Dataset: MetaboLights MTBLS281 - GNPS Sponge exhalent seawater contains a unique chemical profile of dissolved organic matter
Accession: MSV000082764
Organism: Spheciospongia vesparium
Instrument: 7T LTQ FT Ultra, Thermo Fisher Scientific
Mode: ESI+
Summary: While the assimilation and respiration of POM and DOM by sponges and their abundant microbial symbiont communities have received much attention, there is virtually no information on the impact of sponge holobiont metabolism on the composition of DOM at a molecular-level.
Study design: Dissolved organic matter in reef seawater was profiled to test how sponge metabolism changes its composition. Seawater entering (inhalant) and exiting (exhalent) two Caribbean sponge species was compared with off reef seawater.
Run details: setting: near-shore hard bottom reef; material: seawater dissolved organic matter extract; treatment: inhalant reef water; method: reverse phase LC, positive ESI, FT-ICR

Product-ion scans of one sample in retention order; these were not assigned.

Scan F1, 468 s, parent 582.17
Very strong: 564.1454
Strong: 563.2597 565.1696
Medium: 520.0052 521.2359 528.1030 536.2068 537.2885 538.1593 539.0058 545.2377 546.1072 547.1927 549.1465 549.9912 551.4334 573.2134
Weak: 502.3475 519.1874 522.3192 566.3243 572.6706

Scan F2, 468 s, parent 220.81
Very strong: 202.0728 203.0714
Medium: 152.0212 160.0415 163.1169 174.0404 175.0144 176.0399 177.0205 178.0676 179.1511 189.9639 191.0598 192.0642 193.1117 204.0826 204.9941
Weak: 150.0688 150.9840 162.0618 163.9855 188.9622

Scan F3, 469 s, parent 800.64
Very strong: 782.2480
Strong: 783.1505
Medium: 325.2490 392.2226 424.1852 569.4099 615.3170 654.1995 674.7005 713.9760 720.1816 738.3875 739.5508 756.2166 764.2253 765.0312 769.4038 770.1311 781.5040
Weak: 316.3369 465.3451 594.2208

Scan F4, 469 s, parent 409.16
Very strong: 391.1406
Strong: 392.1104
Medium: 347.2526 349.1299 363.1410 364.0552 365.2263 373.1092 390.2389
Weak: 263.2629 293.2061 321.2222 346.1507 348.1512 355.2505 362.2260 366.2558 374.1041 377.1337 380.0868 381.1590 399.9991

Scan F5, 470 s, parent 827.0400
Very strong: 808.2266 809.1405
Medium: 416.3612 475.3497 581.3687 737.4075 745.0635 760.4136 763.3864 764.3687 772.1495 782.2482 783.3580 786.8128 790.1808 791.0239 795.4883 798.0732 800.0887 804.2501 804.7888 817.9858

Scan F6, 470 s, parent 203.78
Very strong: 186.0043
Strong: 125.9432 135.9833 161.9794 175.0888 176.0365 184.9193 186.9444
Medium: 137.9921 143.9695 157.1055 158.0927 159.1987 159.9747 161.0453 168.0285 174.0955
Weak: 147.9661 149.0673 162.9251 172.0246 189.1235

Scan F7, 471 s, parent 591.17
Very strong: 573.1423
Strong: 572.2158 574.0916
Medium: 511.2666 528.2068 529.0896 530.2838 532.2621 546.0165 546.5751 547.3286 554.2584 555.1712 556.2495 561.2214 581.9734
Weak: 476.2453 510.2369 527.3951 543.5618 548.4025 560.2773

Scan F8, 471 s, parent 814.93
Very strong: 796.1747
Strong: 770.1711 796.9614
Medium: 499.3172 628.2328 669.7931 685.9575 701.1223 708.1682 710.4779 733.9379 742.2854 752.2089 753.3940 755.1126 759.9143 771.1118 778.1208 784.6623 792.0712 792.6969 798.0031

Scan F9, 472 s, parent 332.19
Very strong: 314.1193
Strong: 315.0334
Medium: 244.0612 260.0480 270.2011 272.0063 286.1505 287.0402 288.1371 296.1467 296.9794 304.0892
Weak: 202.2531 242.1931 246.1378 252.1477 258.0634 273.1776 289.2628 300.1512 303.0863 322.6562

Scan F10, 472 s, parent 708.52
Very strong: 690.1422
Strong: 691.0998
Medium: 628.0845 646.0227 664.2820 665.1449 668.0323 672.1806 673.0081 678.3549 687.8030 696.2529
Weak: 411.1623 550.2239 592.0764 620.3503 625.7210 647.2854 654.1465 654.6530 676.4720 696.7881

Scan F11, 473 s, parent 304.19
Very strong: 286.1148
Strong: 260.1383
Medium: 190.1451 242.1173 244.1223 244.9852 258.0982 268.1174 276.1254 287.1273 294.8377
Weak: 216.0535 218.1503 230.2347 243.0771 246.2225 259.0834 261.0612 269.1731 272.0872 274.1940 285.1880

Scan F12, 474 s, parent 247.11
Very strong: 203.0016 229.1057
Medium: 228.0864 230.0482 232.1258
Weak: 187.0350 188.0931 201.0890 202.0789 217.0854 219.1049

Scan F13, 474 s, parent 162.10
Very strong: 119.9134
Strong: 118.9228
Medium: 143.9839
Weak: 134.0448 136.9621 147.0331

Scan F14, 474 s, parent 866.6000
Very strong: 848.0865
Strong: 822.1262 849.0452
Medium: 336.2200 420.2611 528.2775 555.8461 634.8056 658.2228 699.7600 712.0638 768.2669 777.1741 802.2758 804.2780 812.4778 826.0360 830.0100 836.2421 843.7240 851.5008 857.2430

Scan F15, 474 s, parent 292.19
Very strong: 274.1326
Strong: 246.0688
Medium: 99.9295 119.0090 147.0252 175.1393 193.1487 230.1684 232.1219 234.1349 248.1178 256.2706 260.1431 263.9756 273.0825 275.0551
Weak: 177.1437 218.1071 245.1535 247.1880 249.2006 262.0373

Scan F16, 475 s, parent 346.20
Very strong: 328.1436
Strong: 248.1737 329.1091
Medium: 164.0185 234.1213 244.0888 272.2095 282.1221 284.1064 285.9939 287.0358 288.0306 300.1318 301.1849 302.1796 310.1709 311.1789 318.1508
Weak: 256.1113 258.1153 285.0751 314.1680

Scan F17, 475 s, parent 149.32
Very strong: 121.0495 130.8820
Strong: 100.9504 104.0463 121.9124
Medium: 73.1019 89.0340 104.9843 106.9962 107.9976 112.9491
Weak: 87.8730 117.0349 132.0424 132.9662

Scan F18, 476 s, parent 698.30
Very strong: 680.1840
Medium: 636.0815 654.2552 655.4533 662.0632 662.6234 663.2727 681.1527 688.9210
Weak: 494.1145 599.3219 617.8229 644.0242 644.5513 645.2888 650.0731 652.1620 653.5322 667.6015 679.2268 683.9777 690.0499

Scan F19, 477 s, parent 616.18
Very strong: 598.2333
Strong: 597.3076
Medium: 554.1833 570.1471 571.0992 572.3804 579.2177 580.1384 580.8734 599.3353 606.4345
Weak: 391.9570 425.9968 497.2359 499.4899 529.2650 562.3237 563.0347 573.1853 585.9462 600.2328 607.3384

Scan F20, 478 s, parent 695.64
Very strong: 677.1648
Strong: 678.2231
Medium: 632.0378 633.0316 634.1904 641.1935 650.1652 651.0659 659.1403 660.0851 679.1873
Weak: 374.3247 493.1852 598.9967 599.7577 613.2493 615.0239 635.2161 640.5129 648.8879 663.0545 686.4273

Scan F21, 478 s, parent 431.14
Very strong: 413.0988
Strong: 412.2550 414.1884
Medium: 368.1636 369.1907 370.1920 372.1378 385.2018 386.1990 387.2626 388.1863 394.1194 395.1761 396.3197 400.2328 402.1494 403.2001 421.9778
Weak: 358.1954 371.1452 377.1179 399.1418

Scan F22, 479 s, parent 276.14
Very strong: 258.0506
Medium: 147.0047 190.0734 214.0798 216.0736 230.1191 231.0923 232.0669 234.1108 240.1313 248.0473 257.1981 259.0564
Weak: 176.1109 202.0717 204.1464 205.0986 208.1366 217.0891 218.1102 246.1275 266.9591

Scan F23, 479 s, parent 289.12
Very strong: 271.0897
Medium: 228.1556 245.0193 253.0739 270.1523
Weak: 242.9818 244.2286 272.0990

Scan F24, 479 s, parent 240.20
Very strong: 166.0647
Medium: 222.1037
Weak: 180.1008 194.1143 208.0273

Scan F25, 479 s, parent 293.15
Very strong: 275.1272
Strong: 274.1902
Medium: 218.1112 219.1161 231.0317 232.0624 232.9957 234.1070 246.2141 247.0586 248.2122 249.1363 257.1574 260.9727 265.0248 276.0768 283.8707
Weak: 147.0324 206.1006 230.1270 251.1543 263.1462

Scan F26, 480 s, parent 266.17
Very strong: 248.0443
Medium: 178.1588 206.1755 216.1778 220.1267 222.1838 230.1634 234.0979 249.2561
Weak: 160.1335 180.0893 196.1179 204.1565 238.1621

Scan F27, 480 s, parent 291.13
Very strong: 273.0792
Strong: 161.0694 272.1191
Medium: 229.1778 230.9750 244.0389 245.1270 246.1181 247.0954 254.9902 261.1908 263.1567 274.0565
Weak: 203.1223 219.0386 227.1870 228.1159 230.0805 232.0708 254.1162 262.1808 282.2450

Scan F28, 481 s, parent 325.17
Very strong: 307.0766
Strong: 268.1132 269.0779
Medium: 251.0799 263.1461 266.0683 279.0981 281.1341 289.0578 293.0463 308.0187 310.0697 316.3738
Weak: 239.1346 247.1675 261.1089 265.0993 280.1996 283.1620 290.3591 295.1113 297.2118

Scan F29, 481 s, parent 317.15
Very strong: 299.0532
Medium: 187.0444 197.1988 257.1000 258.1031 271.1304 273.1150 281.1178 289.2841 300.1113 307.7963
Weak: 166.0202 177.1059 213.1602 229.1166 237.2346 239.1210 255.1379 259.2928 272.0258 285.1212 287.1833

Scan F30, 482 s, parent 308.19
Very strong: 290.1221
Medium: 244.0249 246.2005 248.1987 262.1370 263.1718 264.1739 272.0678 276.0652 278.0571 289.2167 291.1518
Weak: 193.9722 222.0480 230.0817 233.1005 234.1182 247.1024 249.1034 250.2138 265.0382 266.0569

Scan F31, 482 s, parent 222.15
Very strong: 120.9492 130.9283 162.9729 204.0151
Medium: 102.9788 134.9552 148.0258 152.0246 176.0414 177.0037 180.0348 203.1052 205.0577
Weak: 130.0549 135.9913 162.0326 166.1039 178.9161 186.2049 189.9847 194.1700 207.0786

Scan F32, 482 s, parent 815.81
Very strong: 797.1782
Strong: 771.4127 798.1268
Medium: 460.2839 543.4243 633.9976 643.2774 682.1400 722.6645 733.1927 733.7802 753.2531 753.7828 762.4247 765.4042 779.0114 787.2435 792.7880 799.5906 803.8328 806.6965 807.3475

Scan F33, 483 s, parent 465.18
Very strong: 447.0957
Strong: 446.2455 448.1329
Medium: 402.1543 403.1908 404.1683 405.1085 419.0281 420.1289 421.2515 422.0812 428.1981 429.1133 429.9966 433.1134 435.2730
Weak: 385.2877 392.1501 401.1375 434.3142 437.2038 456.8225

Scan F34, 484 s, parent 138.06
Very strong: 95.8657 109.9864
Strong: 119.9975 121.0260
Medium: 81.9401 94.0397 106.0451 110.9099
Weak: 55.9693 68.0318 95.0386 104.0417

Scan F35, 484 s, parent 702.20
Very strong: 684.1249
Medium: 520.9660 622.3248 640.2544 648.3698 655.9930 657.1495 658.1468 666.2169 666.7545 683.2333 685.0281 692.5989
Weak: 620.4847 627.3650 630.2932 641.0640 641.9806 643.4667 670.1666 672.5281 688.1142

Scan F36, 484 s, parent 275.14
Very strong: 257.0776
Medium: 229.0289 231.1257 245.1592 247.1472 256.1733 258.0337
Weak: 176.0575 213.2343 214.1673 215.2318 230.0684 232.0558 233.1931 239.0489

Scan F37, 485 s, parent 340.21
Very strong: 322.0789
Medium: 165.9992 202.0495 280.0543 280.9658 294.1396 296.1832 304.0921 308.1883 312.1819 323.0858 330.8821
Weak: 148.0190 188.0848 196.1871 266.1772 278.0972 295.0636 297.0642 298.1063 305.1900 318.0499

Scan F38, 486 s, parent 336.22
Very strong: 318.1538
Strong: 319.0915
Medium: 262.0667 263.1260 274.1517 276.1917 276.8574 278.1029 290.1058 291.0802 292.1222 293.0887 300.0815 304.1781 306.1778 326.8778
Weak: 234.1210 256.2672 264.0635 272.0886 301.2446 308.2515

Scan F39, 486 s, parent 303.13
Very strong: 285.0771
Strong: 244.1188 284.1526
Medium: 187.0475 199.1074 200.1217 240.1719 241.1452 242.1612 243.2341 245.1616 257.1089 258.0866 259.0951 260.0924 261.1983 267.0706 273.1713 274.0152 275.1052 286.1797 293.7714

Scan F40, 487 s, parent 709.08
Very strong: 690.2115 691.1738
Strong: 664.3532
Medium: 637.1208 645.1185 646.0896 646.7235 647.5104 648.3306 652.3697 654.3220 659.3076 663.0078 665.1579 665.6844 669.2402 672.2259 673.1880 679.3229 692.1737 699.5406 700.2167

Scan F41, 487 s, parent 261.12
Very strong: 243.1234
Strong: 219.0245
Medium: 201.0417 215.0811 216.1492 217.1277 231.1363 232.9886 242.0874 243.9993
Weak: 175.0718 188.1147 189.0370 190.0670 191.1318 200.0238 202.0929 214.0458 218.1183 225.0443 229.1496 231.9772

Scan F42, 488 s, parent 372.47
Very strong: 354.0972 355.0846
Medium: 310.1568 312.2025 313.0775 326.1702 327.0552 328.2176 329.2663 336.0371 337.0486 344.2220 356.0586
Weak: 282.0909 288.1844 292.1451 295.1801 301.1413 319.1155 340.0060 342.1036 363.0579

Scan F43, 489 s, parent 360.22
Very strong: 342.1095
Strong: 343.0492
Medium: 262.1465 300.0688 302.1349 314.1625 316.1412 324.2020 325.1062 341.2163
Weak: 217.9108 246.1784 271.1778 296.1102 297.1144 298.2145 315.1857 317.1592 329.0339 330.0229 331.1639 332.1899

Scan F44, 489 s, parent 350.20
Very strong: 332.1720
Medium: 288.2833 290.1365 304.1718 306.1870 314.0673 315.1463 322.1586 331.2368 333.1661
Weak: 250.0938 260.1119 262.1193 263.1121 276.0648 286.2828 287.1522 291.2239 305.1174 307.1182 318.1259 320.1238

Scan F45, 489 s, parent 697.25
Very strong: 679.0638
Strong: 678.2624
Medium: 637.3625 643.2438 653.1890 660.5637 661.2757 665.0397 667.2031 680.0599
Weak: 403.1395 437.1429 478.1951 493.2876 607.3678 617.3149 636.4062 651.0692 652.0800 666.3103 674.7115 688.8625

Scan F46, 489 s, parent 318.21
Very strong: 300.0532
Strong: 245.1028
Medium: 244.1361 258.0373 272.1678 274.2030 282.0838 290.1374 301.0249
Weak: 174.9817 190.0967 214.1337 228.2271 246.2975 254.1092 256.1328 259.0132 273.1305 276.2952 283.0293 286.1670 288.1940

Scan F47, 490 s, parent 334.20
Very strong: 316.0846
Strong: 260.1857
Medium: 176.2235 204.9681 216.1053 244.1102 270.0952 272.0050 273.0913 274.1116 288.1737 288.9874 290.2591 298.1594 302.0775 306.2426 317.0581
Weak: 190.2288 246.2372 291.0081 304.1538 325.0451

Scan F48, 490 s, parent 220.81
Very strong: 202.0368 203.0679
Medium: 136.9337 149.9575 158.9527 160.0544 162.0391 163.0819 164.0159 165.0620 174.0896 175.0003 176.0148 177.1888 178.0946 188.1848 190.1573 190.9748 192.1507 193.0097 204.1343 205.1117

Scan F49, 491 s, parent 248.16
Very strong: 230.1008
Strong: 198.1120
Medium: 188.1164 202.0523 204.0871 220.1140 231.0578
Weak: 95.9469 147.9661 159.9847 160.9634 174.0490 179.0932 189.0870 190.2041 192.0125 213.0514 216.1767 218.1588 229.2533 233.1761 239.1428

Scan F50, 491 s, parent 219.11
Very strong: 200.9955
Strong: 173.0675 188.9948
Medium: 134.8690 157.9897 159.0595 160.0408 161.0853 174.0838 175.0602 175.9895 177.0246 177.8955 191.0329 200.0496 202.0793
Weak: 145.0202 148.0145 162.0132 189.9578 203.1699 204.1592

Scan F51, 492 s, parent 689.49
Very strong: 671.1633
Strong: 645.2158 672.1082
Medium: 523.2083 607.5157 609.1464 610.0676 627.0840 628.3449 646.4083 653.0776 653.6078 654.1396 654.9990 659.2662 670.3596 679.7045 680.3734
Weak: 503.1483 510.9181 636.3736 657.1789

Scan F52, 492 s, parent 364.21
Very strong: 346.1543
Strong: 345.2764 347.1005
Medium: 302.1992 304.1779 318.1937 319.2310 320.1490 328.1029 329.0266 332.0762 355.2350
Weak: 274.2387 284.0942 300.1293 301.0489 303.0960 305.1353 321.0783 327.0792 335.1278 336.1747

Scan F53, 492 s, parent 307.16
Very strong: 289.0548
Strong: 288.1834 307.1582
Medium: 244.1524 245.1475 247.0770 260.2240 261.1211 262.1218 263.2360 270.1747 271.1811 275.1269 277.0602 290.1230
Weak: 208.0647 220.1735 235.2378 243.2032 246.0805 248.0903 264.2096

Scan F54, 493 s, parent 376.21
Very strong: 358.2456
Strong: 359.0916
Medium: 314.1281 315.1241 316.2079 330.0933 331.1598 332.1304 340.1710 340.9754 357.2404
Weak: 302.2232 312.2788 313.1356 317.1349 322.1192 333.1209 344.1635 345.0888 346.2704 348.0741 367.3802

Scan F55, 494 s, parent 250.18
Very strong: 232.0717
Medium: 190.1791 191.1367 198.1403 204.1197 206.0501 208.1713 214.1657 222.1769 233.0240
Weak: 113.9945 168.1341 175.0582 180.1664 187.1042 192.2410 194.0532 205.0689 206.9930 215.1003 218.0423 241.0589

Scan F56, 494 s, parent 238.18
Very strong: 178.1139
Strong: 220.0915
Weak: 191.9832 194.1195 206.0587 220.9721

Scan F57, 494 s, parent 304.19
Very strong: 286.1122 304.1910
Strong: 216.0859
Medium: 130.9398 242.0964 243.1277 244.0643 258.0410 259.1939 260.1693 268.1599 273.0603 276.1463 285.1227 287.0395
Weak: 134.9727 218.1470 230.2019 231.0864 245.0926 246.1616 289.2128

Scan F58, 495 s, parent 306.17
Very strong: 288.1000
Strong: 260.1355
Medium: 244.1825 246.1135 261.2236 262.2423 270.2206 274.0840 287.1242 289.0754
Weak: 188.1682 190.1637 216.1242 217.0960 218.2310 232.1720 242.0568 245.1763 247.0422 271.1855 278.0467 297.0084

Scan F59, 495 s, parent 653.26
Very strong: 635.1139
Medium: 590.3085 609.1410 617.1270 623.4913 634.2923 636.1929 643.8696
Weak: 322.0880 546.2261 572.8481 591.1567 592.0835 600.2728 606.4780 607.4550 608.3525 609.9405 616.1573 618.1574 632.0048 644.3986

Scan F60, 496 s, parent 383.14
Very strong: 365.1317
Medium: 319.0569 323.1144 337.0652 338.1330 339.1089 347.1817 366.0378 374.1370
Weak: 252.0177 279.3246 285.1086 308.0205 309.2121 310.0173 321.1248 340.1633 350.9679 353.1818 355.2744 361.2365 364.1385

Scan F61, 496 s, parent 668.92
Very strong: 650.1437 651.1024
Medium: 589.3488 606.2883 607.0944 614.2789 616.1071 621.5729 622.4060 623.2555 624.2586 625.2250 632.0398 633.1133 634.0638 637.0547 646.3729 651.9330
Weak: 553.1255 577.7491 588.2780 660.2482

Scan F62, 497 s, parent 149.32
Very strong: 121.0078
Strong: 106.9018 131.1057
Medium: 68.9013 93.0053 103.1191 108.0339 110.0033 120.0349 121.8639 125.9570 126.9231 132.0040 133.8595 138.1154
Weak: 90.9626 105.9167

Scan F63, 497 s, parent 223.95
Very strong: 205.0387 206.0599
Strong: 126.0811
Medium: 120.9022 124.0099 127.9060 154.0920 163.0803 164.0334 164.8777 177.1896 178.0843 179.0687 180.0581 180.9911 182.0892 182.9404 192.0644 194.1479 196.1026 206.9482
Weak: 83.9826
